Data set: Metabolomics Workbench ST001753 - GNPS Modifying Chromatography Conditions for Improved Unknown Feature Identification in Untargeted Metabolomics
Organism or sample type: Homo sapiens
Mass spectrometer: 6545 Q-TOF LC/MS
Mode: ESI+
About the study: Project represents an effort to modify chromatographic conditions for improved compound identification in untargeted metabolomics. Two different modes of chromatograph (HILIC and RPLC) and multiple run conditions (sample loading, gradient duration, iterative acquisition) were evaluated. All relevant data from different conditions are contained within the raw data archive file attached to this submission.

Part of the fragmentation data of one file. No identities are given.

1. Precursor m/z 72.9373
    '41.2036','3'
    '42.0338','33'
    '42.9995','11'
    '43.0181','26'
    '44.0112','7'
    '44.0494','85'
    '45.0342','61'
    '45.7221','6'
    '55.2445','2'
    '55.9348','59'
    '56.0490','19'
    '57.0576','17'
    '70.0643','9'
    '72.9368','100'

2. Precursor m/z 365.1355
    '92.9808','12'
    '126.0439','7'
    '126.0734','1'
    '156.8931','2'
    '175.9102','2'
    '213.8821','11'
    '243.0965','10'
    '243.1496','1'
    '246.8075','2'
    '290.9164','3'
    '307.2736','7'
    '319.2629','4'
    '319.7858','12'
    '333.1181','14'
    '333.2124','5'
    '347.8822','2'
    '365.1357','100'

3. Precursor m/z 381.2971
    '43.0537','12'
    '61.0399','5'
    '74.0940','23'
    '147.0792','20'
    '147.1064','2'
    '177.1070','3'
    '185.0122','19'
    '272.8808','16'
    '275.7914','6'
    '323.1399','9'
    '340.1747','10'
    '349.2172','9'
    '381.2992','100'

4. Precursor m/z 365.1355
    '46.0639','3'
    '82.9439','16'
    '90.9761','2'
    '93.0381','4'
    '125.0567','10'
    '126.0518','8'
    '139.1119','8'
    '203.0508','22'
    '212.9084','12'
    '235.1276','8'
    '240.2302','10'
    '243.0938','10'
    '274.7980','9'
    '284.8930','7'
    '301.2078','3'
    '306.7558','4'
    '309.2391','3'
    '334.1084','2'
    '334.2164','7'
    '365.1348','100'

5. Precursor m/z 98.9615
    '70.9410','35'
    '71.0007','4'
    '80.9730','100'
    '81.0087','2'
    '82.0672','13'

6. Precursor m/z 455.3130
    '115.0842','5'
    '231.1333','3'
    '274.8007','2'
    '283.1159','4'
    '289.7851','2'
    '290.7856','2'
    '318.7846','5'
    '319.7917','7'
    '323.1454','1'
    '329.1666','6'
    '363.7833','12'
    '364.7930','3'
    '365.7989','2'
    '409.7904','1'
    '424.1627','2'
    '455.3142','100'

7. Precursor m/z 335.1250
    '43.0541','19'
    '90.9771','21'
    '91.0242','1'
    '124.9546','3'
    '159.1023','8'
    '198.8608','13'
    '198.8916','2'
    '227.8976','4'
    '231.1283','1'
    '267.0934','5'
    '289.0043','5'
    '290.9585','6'
    '335.1242','100'

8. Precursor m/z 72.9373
    '41.6378','3'
    '42.0338','30'
    '43.0193','24'
    '43.0549','7'
    '44.0494','38'
    '45.0339','57'
    '55.9346','26'
    '56.0489','7'
    '58.0606','5'
    '72.9372','100'

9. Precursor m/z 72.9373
    '42.0336','6'
    '43.0187','26'
    '44.0133','15'
    '45.0130','15'
    '45.0340','100'
    '45.0531','26'
    '55.9347','83'
    '58.0611','3'
    '72.9373','77'

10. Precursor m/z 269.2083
    '55.0531','23'
    '57.0687','33'
    '64.9788','46'
    '73.0379','100'
    '73.0607','8'
    '97.0997','34'
    '137.0967','28'
    '167.8594','5'

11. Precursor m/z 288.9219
    '80.9592','7'
    '86.0719','16'
    '90.9760','100'
    '111.0397','8'
    '114.9815','5'
    '116.0692','4'
    '142.9978','8'
    '152.9545','5'
    '153.0685','19'
    '154.9132','5'
    '166.8687','13'
    '182.8985','10'
    '196.8827','2'
    '212.8785','5'
    '243.1179','24'
    '243.2580','9'
    '246.1808','7'
    '259.0574','8'

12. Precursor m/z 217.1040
    '55.9341','22'
    '80.9472','58'
    '80.9749','2'
    '140.8687','36'
    '154.9405','17'
    '156.8646','64'
    '167.8558','13'
    '171.8523','14'
    '217.1028','100'

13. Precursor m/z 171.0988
    '52.9474','12'
    '71.0855','5'
    '93.0678','31'
    '93.9727','23'
    '94.9735','6'
    '96.9369','100'
    '97.9376','82'
    '109.9258','5'

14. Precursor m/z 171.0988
    '43.0547','100'
    '68.9419','32'
    '68.9524','11'
    '79.9525','41'
    '93.9752','39'
    '96.9375','32'
    '103.0550','88'
    '103.0925','3'
    '117.1471','3'
    '124.8930','41'
    '130.0842','47'

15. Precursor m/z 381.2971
    '45.9246','3'
    '73.0375','55'
    '73.0648','2'
    '83.0851','41'
    '83.1133','2'
    '123.0407','55'
    '123.1145','29'
    '147.0775','34'
    '147.1062','4'
    '213.0398','23'
    '237.1034','11'
    '291.1069','29'
    '291.8242','2'
    '311.2483','11'
    '349.1977','11'
    '363.2193','52'
    '363.2710','4'
    '363.2915','2'
    '381.2972','100'

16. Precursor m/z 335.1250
    '64.9771','11'
    '98.0361','17'
    '147.1140','2'
    '263.1841','10'
    '272.8794','21'
    '274.1765','18'
    '303.1538','15'
    '303.8572','17'
    '335.1229','100'

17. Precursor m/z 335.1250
    '57.0702','30'
    '90.9745','52'
    '109.0998','9'
    '110.1043','33'
    '110.1406','3'
    '111.0479','21'
    '167.0312','10'
    '177.1579','10'
    '178.0059','25'
    '184.9791','6'
    '204.0914','19'
    '221.0529','19'
    '258.9897','10'
    '303.0148','6'
    '303.1393','26'
    '303.1974','1'
    '303.2259','4'
    '335.1239','100'

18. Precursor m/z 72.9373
    '41.0382','19'
    '42.9994','10'
    '43.0169','2'
    '44.9972','9'
    '45.0335','66'
    '55.0537','10'
    '55.9346','62'
    '70.0658','3'
    '72.9372','100'

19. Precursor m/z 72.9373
    '41.0388','13'
    '42.0350','20'
    '43.0186','12'
    '44.0503','67'
    '44.3768','5'
    '45.0343','100'
    '45.6707','3'
    '46.0652','12'
    '55.9342','81'
    '56.0499','15'
    '72.9376','84'

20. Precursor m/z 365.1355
    '57.0722','13'
    '64.9760','9'
    '91.1120','3'
    '95.0845','21'
    '95.1219','1'
    '195.0569','6'
    '203.0507','6'
    '262.2079','11'
    '307.2686','8'
    '320.2292','13'
    '333.2331','8'
    '365.1364','100'

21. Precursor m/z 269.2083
    '57.0700','41'
    '64.9760','8'
    '69.0690','43'
    '71.0768','10'
    '73.0383','100'
    '107.0860','11'
    '111.1150','62'
    '123.0780','45'
    '123.1111','4'
    '140.9550','11'
    '176.9110','3'
    '209.0591','2'
    '269.2087','45'

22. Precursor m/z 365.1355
    '64.9778','13'
    '76.9957','10'
    '153.0552','10'
    '168.9362','6'
    '203.0486','4'
    '212.2366','9'
    '231.8036','9'
    '244.9042','2'
    '245.8013','5'
    '247.0641','7'
    '262.2119','4'
    '270.8755','3'
    '297.9213','3'
    '307.2682','15'
    '307.3204','1'
    '333.2373','3'
    '333.2800','6'
    '365.1326','100'

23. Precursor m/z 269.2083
    '55.0536','92'
    '55.0759','8'
    '61.0384','48'
    '68.9350','20'
    '73.0367','17'
    '118.8890','33'
    '123.0391','100'
    '132.9854','74'
    '142.0784','29'
    '142.1007','6'
    '167.8566','30'
    '205.0820','30'
    '209.1257','39'
    '223.0580','33'
    '226.2492','69'

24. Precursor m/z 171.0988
    '53.9492','65'
    '56.9410','3'
    '93.9725','14'
    '96.9361','91'
    '97.0645','14'
    '97.9384','100'
    '98.9360','33'
    '98.9608','97'
    '98.9941','4'
    '126.9704','55'
    '171.0956','15'

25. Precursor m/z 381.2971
    '57.0689','11'
    '69.0705','10'
    '88.9771','1'
    '90.9761','4'
    '96.9385','7'
    '96.9601','1'
    '168.0349','4'
    '280.8093','3'
    '306.8096','3'
    '323.2420','12'
    '323.2627','12'
    '348.9671','7'
    '350.2997','4'
    '381.2974','100'

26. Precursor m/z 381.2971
    '64.9778','100'
    '85.0299','40'
    '100.1105','3'
    '168.0024','20'
    '175.0317','51'
    '175.0701','3'
    '234.9257','29'
    '245.1189','26'
    '335.1404','38'
    '349.2723','24'
    '363.0737','31'
    '365.2747','18'
    '381.2970','98'

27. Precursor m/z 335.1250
    '55.0540','26'
    '90.9742','6'
    '91.0527','11'
    '188.9162','13'
    '188.9501','1'
    '231.1016','5'
    '267.0759','5'
    '306.0553','3'
    '315.0410','6'
    '315.1052','12'
    '315.1529','1'
    '335.1256','100'

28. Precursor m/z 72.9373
    '41.0396','33'
    '41.0625','1'
    '43.0179','16'
    '43.1562','2'
    '44.0504','40'
    '44.2829','1'
    '45.0334','47'
    '45.0572','1'
    '55.9344','31'
    '56.0562','2'
    '65.9087','3'
    '72.9373','100'

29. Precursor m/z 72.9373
    '41.0386','15'
    '42.0344','9'
    '42.9993','8'
    '43.0178','16'
    '43.0362','9'
    '43.3873','3'
    '44.0492','3'
    '44.9975','2'
    '45.0336','48'
    '55.9345','78'
    '55.9709','2'
    '57.0558','6'
    '72.9367','100'

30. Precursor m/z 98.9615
    '55.9808','13'
    '70.9407','44'
    '80.9735','100'
